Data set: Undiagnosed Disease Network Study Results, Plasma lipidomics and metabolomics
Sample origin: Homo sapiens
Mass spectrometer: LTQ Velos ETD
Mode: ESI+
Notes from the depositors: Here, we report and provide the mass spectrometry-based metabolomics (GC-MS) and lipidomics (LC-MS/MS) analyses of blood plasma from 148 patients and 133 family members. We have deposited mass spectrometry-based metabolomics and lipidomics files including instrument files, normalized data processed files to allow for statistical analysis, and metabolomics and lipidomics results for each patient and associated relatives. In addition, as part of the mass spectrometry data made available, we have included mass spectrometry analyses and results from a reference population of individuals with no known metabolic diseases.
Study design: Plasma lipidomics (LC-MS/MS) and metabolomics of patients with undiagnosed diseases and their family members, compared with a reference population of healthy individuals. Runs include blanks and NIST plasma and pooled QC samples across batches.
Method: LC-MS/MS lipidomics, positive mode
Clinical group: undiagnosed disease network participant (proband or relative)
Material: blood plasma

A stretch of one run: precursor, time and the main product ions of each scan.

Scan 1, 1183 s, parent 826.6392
MZ | 768.6638 | 767.5659 | 184.1211 | 641.8026 | 520.5157 | 462.4217 | 629.5818 | 794.7823 | 808.9052 | 643.6884
Abundance | 100 | 94 | 34 | 22 | 20 | 18 | 14 | 13 | 12 | 10

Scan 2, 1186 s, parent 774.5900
MZ | 183.9650 | 184.9604 | 650.5217 | 185.9869 | 390.2384 | 385.2439
Abundance | 100 | 29 | 13 | 11 | 9 | 2

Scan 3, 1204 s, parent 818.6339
MZ | 760.7017 | 759.6713 | 184.0586 | 677.7165 | 690.1838
Abundance | 100 | 24 | 16 | 6 | 4

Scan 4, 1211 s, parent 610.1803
MZ | 355.0691 | 221.0838 | 285.0090 | 281.0505 | 400.9834 | 149.0445 | 299.0610 | 415.0357 | 239.0945 | 266.9984
Abundance | 100 | 31 | 22 | 20 | 16 | 15 | 14 | 11 | 10 | 10

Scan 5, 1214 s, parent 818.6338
MZ | 760.6495 | 633.6129 | 184.0466 | 759.6262 | 677.8572 | 552.5056
Abundance | 100 | 25 | 17 | 7 | 3 | 2

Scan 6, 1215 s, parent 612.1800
MZ | 357.0816 | 355.0794 | 356.0980 | 579.2164 | 373.1855 | 595.2173 | 221.0658 | 281.0333 | 371.2001 | 283.0739
Abundance | 100 | 62 | 39 | 8 | 6 | 5 | 4 | 4 | 4 | 4

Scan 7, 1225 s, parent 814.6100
MZ | 184.0729 | 186.0772 | 185.0765 | 187.0808 | 124.9995 | 673.5146
Abundance | 100 | 41 | 41 | 8 | 4 | 3

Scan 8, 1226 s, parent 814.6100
MZ | 184.0134 | 186.0226 | 185.0235 | 771.5618 | 186.9993 | 673.6342 | 526.4333 | 188.0163 | 527.4470
Abundance | 100 | 52 | 50 | 14 | 13 | 12 | 2 | 2 | 2

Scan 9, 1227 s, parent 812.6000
MZ | 184.0745 | 185.0414 | 186.0653
Abundance | 100 | 24 | 10

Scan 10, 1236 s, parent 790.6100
MZ | 184.0729 | 186.0771 | 185.0764 | 187.0807 | 124.9993
Abundance | 100 | 44 | 43 | 10 | 4

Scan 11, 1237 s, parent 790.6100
MZ | 184.0404 | 185.0691 | 186.0619 | 187.0535 | 527.5328
Abundance | 100 | 48 | 47 | 11 | 2

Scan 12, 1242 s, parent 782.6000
MZ | 184.0260 | 723.6633 | 627.6274 | 599.5980 | 739.6039 | 496.4451 | 184.9394
Abundance | 100 | 17 | 5 | 3 | 3 | 2 | 2

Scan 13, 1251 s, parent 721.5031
MZ | 184.0728 | 185.0764 | 186.0773 | 280.2992 | 551.3259 | 281.3022 | 607.3895 | 124.9997 | 495.2615
Abundance | 100 | 23 | 12 | 7 | 4 | 4 | 3 | 2 | 2

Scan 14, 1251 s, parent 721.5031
MZ | 184.0650 | 185.0481 | 280.3446 | 186.1030 | 597.6295 | 663.4561 | 480.4128 | 704.6164 | 479.4148
Abundance | 100 | 21 | 10 | 9 | 8 | 5 | 4 | 2 | 2

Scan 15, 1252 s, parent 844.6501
MZ | 785.6234 | 786.6390 | 184.0140 | 659.6539 | 844.6573 | 550.3820 | 784.7771 | 661.6406 | 268.0381 | 760.6999
Abundance | 100 | 56 | 54 | 47 | 13 | 12 | 8 | 6 | 6 | 5

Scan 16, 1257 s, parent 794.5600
MZ | 184.0729 | 653.5485 | 264.2680
Abundance | 100 | 38 | 11

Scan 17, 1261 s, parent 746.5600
MZ | 604.5739 | 184.0020 | 605.5100 | 603.6049 | 184.9659 | 727.5936
Abundance | 100 | 59 | 45 | 11 | 6 | 4

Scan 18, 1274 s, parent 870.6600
MZ | 812.6937 | 811.6464 | 685.7490 | 184.0726 | 852.7012 | 528.5537 | 853.6110 | 786.8838 | 687.7500 | 539.2041
Abundance | 100 | 31 | 8 | 7 | 6 | 5 | 3 | 2 | 2 | 2

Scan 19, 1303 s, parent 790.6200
MZ | 184.0841 | 185.0659 | 747.5641 | 790.6238 | 186.0538 | 343.2541
Abundance | 100 | 25 | 22 | 20 | 9 | 4

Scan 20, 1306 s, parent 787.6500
MZ | 184.0594 | 185.1329 | 769.7090 | 186.1574
Abundance | 100 | 24 | 18 | 9

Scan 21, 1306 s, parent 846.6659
MZ | 788.6561 | 661.6483 | 183.9698 | 787.6999 | 786.5789
Abundance | 100 | 21 | 14 | 7 | 2

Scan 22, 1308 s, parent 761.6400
MZ | 184.0467 | 185.0208 | 742.7316 | 743.7045 | 186.0655
Abundance | 100 | 20 | 14 | 4 | 2

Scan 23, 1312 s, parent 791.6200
MZ | 184.0729 | 185.0764 | 186.0771 | 124.9995 | 187.0807
Abundance | 100 | 33 | 24 | 4 | 3

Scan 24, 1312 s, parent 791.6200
MZ | 184.0009 | 184.9664 | 185.9665 | 762.1059 | 186.9559
Abundance | 100 | 32 | 22 | 4 | 3

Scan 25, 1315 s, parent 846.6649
MZ | 788.6981 | 661.7639 | 787.6624 | 816.5636 | 184.0505
Abundance | 100 | 39 | 27 | 4 | 3

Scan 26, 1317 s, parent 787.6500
MZ | 184.0496 | 185.0328 | 769.7694 | 186.1340
Abundance | 100 | 26 | 14 | 10

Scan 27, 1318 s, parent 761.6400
MZ | 184.0130 | 184.9684 | 742.6945 | 743.7007 | 186.0034
Abundance | 100 | 18 | 12 | 4 | 2

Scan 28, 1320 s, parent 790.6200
MZ | 184.0156 | 185.0201 | 790.6238 | 186.0337 | 666.6379 | 760.5260
Abundance | 100 | 28 | 11 | 10 | 9 | 4

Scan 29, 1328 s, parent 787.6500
MZ | 183.9614 | 184.9634 | 769.5974 | 185.9829
Abundance | 100 | 22 | 15 | 7

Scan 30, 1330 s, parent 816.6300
MZ | 184.0374 | 185.0499 | 186.0158 | 773.6564
Abundance | 100 | 28 | 9 | 7

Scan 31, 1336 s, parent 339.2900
MZ | 265.2514 | 247.2450 | 135.0717 | 95.0679 | 121.0474 | 109.0335 | 149.0597 | 81.0703 | 97.0528 | 163.0927
Abundance | 100 | 63 | 30 | 30 | 25 | 21 | 19 | 19 | 15 | 15

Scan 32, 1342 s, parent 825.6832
MZ | 183.9658 | 766.5494 | 807.6400 | 184.9106 | 765.6007 | 796.2988 | 795.4243 | 642.5933
Abundance | 100 | 14 | 12 | 8 | 6 | 3 | 2 | 2

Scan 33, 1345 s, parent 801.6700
MZ | 184.0129 | 184.9920 | 783.6851 | 186.0065
Abundance | 100 | 30 | 24 | 10

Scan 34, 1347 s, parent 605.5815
MZ | 588.5621 | 570.6091 | 299.2926 | 346.3721 | 569.7907 | 345.4193 | 300.2070 | 605.5800
Abundance | 100 | 76 | 69 | 58 | 6 | 4 | 4 | 2

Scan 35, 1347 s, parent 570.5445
MZ | 272.2868 | 225.1713 | 299.2694 | 254.2589 | 328.3350 | 271.3097 | 135.0332 | 149.0514 | 123.0313 | 137.0299
Abundance | 100 | 49 | 44 | 26 | 17 | 11 | 10 | 7 | 5 | 5

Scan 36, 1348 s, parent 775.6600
MZ | 184.0234 | 185.0046 | 757.6935 | 186.0058
Abundance | 100 | 31 | 23 | 12

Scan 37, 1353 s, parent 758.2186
MZ | 281.0507 | 299.0613 | 341.0172 | 149.0446 | 415.0362 | 359.0280 | 184.0731 | 221.0840 | 355.0695 | 225.0426
Abundance | 100 | 73 | 72 | 67 | 56 | 56 | 54 | 54 | 46 | 32

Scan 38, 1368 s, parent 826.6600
MZ | 184.0194 | 184.9934 | 767.7131 | 185.9973 | 796.5388 | 766.6194 | 797.3842
Abundance | 100 | 19 | 11 | 6 | 4 | 3 | 3

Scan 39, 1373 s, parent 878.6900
MZ | 184.0416 | 185.0321 | 186.0488 | 591.5785
Abundance | 100 | 22 | 5 | 3

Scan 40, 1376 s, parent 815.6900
MZ | 184.0636 | 185.0464 | 797.7756 | 186.1556 | 796.8477
Abundance | 100 | 25 | 22 | 8 | 4

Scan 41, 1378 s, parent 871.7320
MZ | 184.0728 | 268.1299 | 250.1197 | 185.0762 | 269.1334 | 104.1064 | 688.5320 | 251.1229 | 124.9994
Abundance | 100 | 28 | 12 | 9 | 6 | 5 | 5 | 3 | 3

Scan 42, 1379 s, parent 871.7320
MZ | 787.7277 | 268.1373 | 688.6501 | 812.7550 | 813.7804 | 786.8215 | 269.1815 | 250.0663 | 183.9994 | 853.9833
Abundance | 100 | 82 | 56 | 49 | 41 | 19 | 19 | 13 | 12 | 8

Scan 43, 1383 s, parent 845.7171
MZ | 184.0727 | 789.3353 | 185.0764 | 104.1065 | 186.0771 | 733.2657 | 268.1285 | 124.9996
Abundance | 100 | 11 | 11 | 8 | 5 | 4 | 4 | 4

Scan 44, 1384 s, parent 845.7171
MZ | 789.4317 | 827.8121 | 184.0063 | 816.4998 | 788.3243 | 268.1628 | 790.4760 | 607.4858 | 683.7852 | 786.9645
Abundance | 100 | 54 | 44 | 39 | 26 | 17 | 16 | 12 | 12 | 11

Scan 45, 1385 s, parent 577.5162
MZ | 577.5231 | 265.2070 | 239.1575 | 313.2330 | 247.1765 | 321.2444 | 503.4504 | 135.0152 | 149.0232 | 151.0414
Abundance | 100 | 38 | 17 | 14 | 10 | 6 | 4 | 4 | 3 | 3

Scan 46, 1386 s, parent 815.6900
MZ | 184.0334 | 185.0103 | 797.7438 | 186.0265 | 815.6838 | 797.0019
Abundance | 100 | 24 | 24 | 9 | 4 | 2

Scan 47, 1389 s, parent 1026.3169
MZ | 978.3587 | 977.5823 | 237.0925 | 976.7565 | 756.2805 | 238.0861 | 682.2416
Abundance | 100 | 30 | 10 | 5 | 4 | 3 | 2

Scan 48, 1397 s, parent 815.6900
MZ | 183.9911 | 797.7212 | 184.9675 | 185.9799
Abundance | 100 | 14 | 10 | 3

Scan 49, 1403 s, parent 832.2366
MZ | 355.0693 | 281.0506 | 221.0839 | 299.0612 | 149.0446 | 415.0360 | 341.0169 | 285.0091 | 359.0277 | 225.0426
Abundance | 100 | 45 | 45 | 32 | 31 | 24 | 23 | 21 | 19 | 17

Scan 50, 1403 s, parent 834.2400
MZ | 184.0729 | 355.0691 | 357.0663 | 221.0838 | 281.0504 | 149.0444 | 356.0692 | 299.0612 | 225.0423 | 285.0091
Abundance | 100 | 68 | 47 | 43 | 40 | 36 | 33 | 29 | 17 | 16

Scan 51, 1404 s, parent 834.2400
MZ | 355.1060 | 357.0798 | 356.1068 | 281.0387 | 184.0203 | 505.1465 | 804.3779 | 431.1211 | 283.0930 | 817.0699
Abundance | 100 | 71 | 53 | 24 | 21 | 20 | 14 | 13 | 12 | 11

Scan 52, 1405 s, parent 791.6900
MZ | 183.9816 | 184.9828 | 667.6711 | 773.7116 | 185.9973 | 666.7031
Abundance | 100 | 27 | 16 | 10 | 9 | 3

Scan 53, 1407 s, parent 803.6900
MZ | 184.0148 | 185.0315 | 785.7657 | 186.0399
Abundance | 100 | 28 | 24 | 9

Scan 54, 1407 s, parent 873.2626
MZ | 184.0727 | 813.5880 | 162.9554 | 309.2777 | 104.1065 | 268.1292 | 185.0764 | 146.9813 | 814.5791 | 689.5828
Abundance | 100 | 28 | 27 | 27 | 23 | 20 | 15 | 14 | 14 | 9

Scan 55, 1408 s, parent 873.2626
MZ | 813.6019 | 814.6082 | 812.4867 | 855.8142 | 843.1759 | 309.2711 | 854.7051 | 268.1146 | 689.6376 | 593.5198
Abundance | 100 | 36 | 13 | 11 | 11 | 8 | 7 | 6 | 6 | 5

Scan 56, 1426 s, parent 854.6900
MZ | 184.0112 | 795.6661 | 185.0014 | 794.6573 | 185.9992 | 671.6740
Abundance | 100 | 16 | 13 | 5 | 4 | 2

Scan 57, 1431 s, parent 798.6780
MZ | 184.0727 | 185.0764 | 264.2688 | 124.9994 | 615.6221
Abundance | 100 | 11 | 5 | 3 | 3

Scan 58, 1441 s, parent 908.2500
MZ | 429.0862 | 431.0602 | 430.1002 | 355.0469 | 357.0601 | 279.1107 | 356.0566 | 340.9899 | 342.9840 | 891.0610
Abundance | 100 | 84 | 62 | 58 | 33 | 33 | 31 | 24 | 16 | 15

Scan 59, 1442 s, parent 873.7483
MZ | 855.7545 | 635.4908 | 815.6565 | 814.7403 | 690.6602 | 856.7554 | 689.9219 | 597.4842 | 837.7667 | 590.4216
Abundance | 100 | 78 | 61 | 53 | 52 | 46 | 45 | 39 | 39 | 38

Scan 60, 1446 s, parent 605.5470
MZ | 605.5527 | 265.1994 | 341.2686 | 586.5716 | 264.2043 | 267.1854 | 587.5947 | 247.1691 | 321.2338 | 531.5031
Abundance | 100 | 23 | 11 | 11 | 9 | 8 | 8 | 5 | 4 | 3
